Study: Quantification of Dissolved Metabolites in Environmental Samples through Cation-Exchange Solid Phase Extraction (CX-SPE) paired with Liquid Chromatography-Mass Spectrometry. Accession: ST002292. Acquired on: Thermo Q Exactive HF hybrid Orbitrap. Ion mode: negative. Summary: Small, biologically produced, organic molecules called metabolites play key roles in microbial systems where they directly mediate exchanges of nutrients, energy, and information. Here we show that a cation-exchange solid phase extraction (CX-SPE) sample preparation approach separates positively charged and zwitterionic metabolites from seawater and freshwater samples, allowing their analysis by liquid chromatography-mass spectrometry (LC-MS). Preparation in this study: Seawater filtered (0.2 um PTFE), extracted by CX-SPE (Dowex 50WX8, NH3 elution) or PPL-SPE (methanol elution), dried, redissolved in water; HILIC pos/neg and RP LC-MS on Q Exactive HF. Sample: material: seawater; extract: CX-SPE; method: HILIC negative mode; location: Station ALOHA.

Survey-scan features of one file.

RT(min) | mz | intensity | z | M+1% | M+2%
1.66 | 205.051 | 2.7e5 | - | - | -
1.66 | 108.021 | 2.3e5 | - | - | -
1.66 | 159.102 | 2.2e5 | - | - | -
1.66 | 137.011 | 1.8e5 | - | - | -
1.66 | 227.129 | 1.6e5 | - | - | -
1.66 | 289.018 | 1.5e5 | - | - | -
1.66 | 288.043 | 1.4e5 | - | - | -
1.66 | 237.113 | 1.4e5 | - | - | -
1.66 | 63.961 | 1.2e5 | - | - | -
1.66 | 220.098 | 9.2e4 | - | - | -
1.68 | 226.054 | 4.4e5 | - | - | -
1.68 | 182.020 | 2.9e5 | - | - | -
1.68 | 249.077 | 2.3e5 | - | - | -
1.68 | 189.128 | 1.7e5 | - | - | -
1.68 | 218.009 | 1.3e5 | - | - | -
1.68 | 259.062 | 1.3e5 | - | - | -
1.68 | 217.051 | 1.2e5 | - | - | -
1.68 | 272.130 | 1.2e5 | - | - | -
1.68 | 209.118 | 1.1e5 | - | - | -
1.68 | 139.076 | 1.1e5 | - | - | -
1.68 | 300.161 | 1.1e5 | - | - | -
1.68 | 197.118 | 1.1e5 | - | - | -
1.68 | 141.091 | 1.0e5 | - | - | -
1.68 | 123.901 | 7.8e4 | - | - | -
1.69 | 219.102 | 4.2e5 | - | - | -
1.69 | 198.019 | 1.5e5 | - | - | -
1.69 | 94.029 | 1.4e5 | - | - | -
1.69 | 184.025 | 1.4e5 | - | - | -
1.69 | 114.019 | 1.3e5 | - | - | -
1.69 | 206.090 | 1.2e5 | - | - | -
1.69 | 164.046 | 1.0e5 | - | - | -
1.69 | 248.055 | 1.0e5 | - | - | -
1.69 | 302.104 | 9.4e4 | - | - | -
1.69 | 279.124 | 9.2e4 | - | - | -
1.69 | 229.050 | 8.9e4 | - | - | -
1.71 | 228.070 | 4.2e5 | - | - | -
1.71 | 185.118 | 3.7e5 | - | - | -
1.71 | 165.040 | 3.6e5 | - | - | -
1.71 | 227.202 | 2.3e5 | - | - | -
1.71 | 215.997 | 1.7e5 | - | - | -
1.71 | 191.053 | 1.4e5 | - | - | -
1.71 | 199.076 | 1.4e5 | - | - | -
1.71 | 235.134 | 1.3e5 | - | - | -
1.71 | 104.024 | 1.3e5 | - | - | -
1.71 | 181.086 | 1.2e5 | - | - | -
1.71 | 125.035 | 1.1e5 | - | - | -
1.71 | 183.029 | 9.3e4 | - | - | -
1.71 | 117.019 | 8.0e4 | - | - | -
1.73 | 184.000 | 4.3e5 | - | - | -
1.73 | 116.024 | 3.0e5 | - | - | -
1.73 | 197.028 | 2.2e5 | - | - | -
1.73 | 164.035 | 2.1e5 | - | - | -
1.73 | 137.035 | 1.5e5 | - | - | -
1.73 | 191.002 | 1.5e5 | - | - | -
1.73 | 113.035 | 1.4e5 | - | - | -
1.73 | 161.097 | 1.4e5 | - | - | -
1.73 | 158.047 | 1.3e5 | - | - | -
1.73 | 195.102 | 9.4e4 | - | - | -
1.73 | 108.039 | 8.8e4 | - | - | -
1.74 | 187.076 | 1.4e5 | - | - | -
1.74 | 268.988 | 1.3e5 | - | - | -
1.74 | 156.996 | 1.2e5 | - | - | -
1.74 | 248.093 | 1.1e5 | - | - | -
1.74 | 228.161 | 8.8e4 | - | - | -
1.74 | 184.109 | 7.6e4 | - | - | -
1.74 | 88.039 | 7.0e4 | - | - | -
1.76 | 227.071 | 2.9e5 | - | - | -
1.76 | 189.055 | 2.9e5 | - | - | -
1.76 | 61.017 | 1.6e5 | - | - | -
1.76 | 340.066 | 1.6e5 | - | - | -
1.76 | 231.992 | 1.6e5 | - | - | -
1.76 | 147.081 | 1.2e5 | - | - | -
1.76 | 251.035 | 1.2e5 | - | - | -
1.76 | 201.055 | 1.1e5 | - | - | -
1.76 | 171.081 | 9.9e4 | - | - | -
1.76 | 273.023 | 8.8e4 | - | - | -
1.76 | 304.120 | 8.2e4 | - | - | -
1.76 | 190.050 | 5.6e4 | - | - | -
1.77 | 242.176 | 4.4e5 | - | - | -
1.77 | 168.103 | 3.8e5 | - | - | -
1.77 | 112.998 | 3.6e5 | - | - | -
1.77 | 164.071 | 1.6e5 | - | - | -
1.77 | 167.034 | 1.3e5 | - | - | -
1.77 | 345.045 | 1.1e5 | - | - | -
1.77 | 214.145 | 7.6e4 | - | - | -
1.77 | 239.093 | 7.1e4 | - | - | -
1.77 | 95.060 | 5.8e4 | - | - | -
1.79 | 241.046 | 3.4e5 | - | - | -
1.79 | 226.036 | 1.7e5 | - | - | -
1.79 | 257.972 | 1.6e5 | - | - | -
1.79 | 212.987 | 1.4e5 | - | - | -
1.79 | 197.082 | 1.2e5 | - | - | -
1.79 | 260.130 | 1.1e5 | - | - | -
1.79 | 224.013 | 1.1e5 | - | - | -
1.79 | 237.089 | 1.0e5 | - | - | -
1.79 | 168.030 | 1.0e5 | - | - | -
1.79 | 272.019 | 1.0e5 | - | - | -
1.79 | 143.071 | 1.0e5 | - | - | -
1.79 | 110.071 | 8.1e4 | - | - | -
1.79 | 159.045 | 7.9e4 | - | - | -
1.79 | 213.113 | 7.8e4 | - | - | -
1.80 | 151.039 | 3.4e5 | - | - | -
1.80 | 181.065 | 1.5e5 | - | - | -
1.80 | 192.103 | 1.4e5 | - | - | -
1.80 | 174.067 | 1.0e5 | - | - | -
1.80 | 253.109 | 6.2e4 | - | - | -
1.80 | 109.941 | 6.1e4 | - | - | -
1.82 | 193.087 | 4.4e5 | - | - | -
1.82 | 145.086 | 3.7e5 | - | - | -
1.82 | 204.091 | 2.3e5 | - | - | -
1.82 | 207.103 | 2.1e5 | - | - | -
1.82 | 201.113 | 1.5e5 | - | - | -
1.82 | 155.107 | 1.4e5 | - | - | -
1.82 | 251.003 | 1.3e5 | - | - | -
1.82 | 215.930 | 1.2e5 | - | - | -
1.82 | 217.928 | 1.0e5 | - | - | -
1.82 | 141.055 | 1.0e5 | - | - | -
1.82 | 206.118 | 7.3e4 | - | - | -
1.82 | 99.044 | 7.2e4 | - | - | -
1.82 | 145.123 | 6.3e4 | - | - | -
1.82 | 218.082 | 6.3e4 | - | - | -
1.82 | 196.098 | 6.0e4 | - | - | -
1.82 | 317.104 | 5.6e4 | - | - | -
1.83 | 191.035 | 3.5e5 | - | - | -
1.83 | 161.060 | 2.2e5 | - | - | -
1.83 | 229.054 | 1.4e5 | - | - | -
1.83 | 109.051 | 1.3e5 | - | - | -
1.83 | 212.006 | 1.3e5 | - | - | -
1.83 | 170.028 | 1.0e5 | - | - | -
1.83 | 119.049 | 9.9e4 | - | - | -
1.83 | 122.060 | 9.2e4 | - | - | -
1.83 | 219.012 | 9.1e4 | - | - | -
1.83 | 147.019 | 9.0e4 | - | - | -
1.83 | 98.035 | 8.5e4 | - | - | -
1.83 | 379.190 | 8.4e4 | - | - | -
1.83 | 146.047 | 8.2e4 | - | - | -
1.83 | 94.040 | 8.2e4 | - | - | -
1.83 | 84.027 | 7.2e4 | - | - | -
1.83 | 206.082 | 7.1e4 | - | - | -
1.85 | 182.991 | 2.4e5 | - | - | -
1.85 | 107.049 | 1.3e5 | - | - | -
1.85 | 79.029 | 1.2e5 | - | - | -
1.85 | 167.997 | 1.2e5 | - | - | -
1.85 | 160.040 | 6.5e4 | - | - | -
1.85 | 124.039 | 5.7e4 | - | - | -
1.85 | 159.081 | 5.2e4 | - | - | -
1.86 | 187.040 | 2.8e5 | - | - | -
1.86 | 242.013 | 2.2e5 | - | - | -
1.86 | 238.018 | 1.1e5 | - | - | -
1.86 | 185.061 | 1.0e5 | - | - | -
1.86 | 181.033 | 9.4e4 | - | - | -
1.86 | 204.593 | 8.6e4 | - | - | -
1.86 | 127.014 | 8.1e4 | - | - | -
1.86 | 290.104 | 7.5e4 | - | - | -
1.86 | 167.107 | 5.1e4 | - | - | -
1.88 | 232.968 | 4.0e5 | - | - | -
1.88 | 180.030 | 3.7e5 | - | - | -
1.88 | 104.993 | 2.1e5 | - | - | -
1.88 | 185.027 | 2.1e5 | - | - | -
1.88 | 212.982 | 1.8e5 | - | - | -
1.88 | 183.158 | 1.3e5 | - | - | -
1.88 | 229.063 | 1.2e5 | - | - | -
1.88 | 167.071 | 1.0e5 | - | - | -
1.88 | 169.051 | 7.2e4 | - | - | -
1.88 | 210.114 | 7.0e4 | - | - | -
1.88 | 238.128 | 5.9e4 | - | - | -
1.88 | 287.166 | 5.3e4 | - | - | -
1.89 | 207.012 | 3.4e5 | - | - | -
1.89 | 189.022 | 1.8e5 | - | - | -
1.89 | 343.213 | 1.5e5 | - | - | -
1.89 | 185.064 | 1.3e5 | - | - | -
1.89 | 300.182 | 1.1e5 | - | - | -
1.89 | 234.966 | 1.1e5 | - | - | -
1.89 | 169.032 | 1.1e5 | - | - | -
1.89 | 194.009 | 9.4e4 | - | - | -
1.89 | 227.223 | 7.6e4 | - | - | -
1.89 | 154.947 | 7.0e4 | - | - | -
1.89 | 102.055 | 6.9e4 | - | - | -
1.89 | 139.076 | 5.8e4 | - | - | -
1.91 | 189.030 | 2.6e5 | - | - | -
1.91 | 228.161 | 1.1e5 | - | - | -
1.91 | 165.030 | 8.0e4 | - | - | -
1.91 | 85.003 | 7.4e4 | - | - | -
1.91 | 112.039 | 6.9e4 | - | - | -
1.93 | 112.985 | 2.8e5 | - | - | -
1.93 | 164.961 | 1.4e5 | - | - | -
1.93 | 235.061 | 1.3e5 | - | - | -
1.93 | 91.039 | 7.2e4 | - | - | -
1.93 | 115.029 | 6.8e4 | - | - | -
1.93 | 127.076 | 6.3e4 | - | - | -
1.93 | 140.046 | 6.0e4 | - | - | -
1.94 | 187.134 | 3.9e5 | - | - | -
1.94 | 117.091 | 3.5e5 | - | - | -
1.94 | 149.046 | 2.0e5 | - | - | -
1.94 | 212.987 | 1.2e5 | - | - | -
1.94 | 135.030 | 8.8e4 | - | - | -
1.94 | 120.019 | 7.5e4 | - | - | -
1.94 | 194.906 | 7.2e4 | - | - | -
1.94 | 133.059 | 7.2e4 | - | - | -
1.94 | 123.044 | 7.0e4 | - | - | -
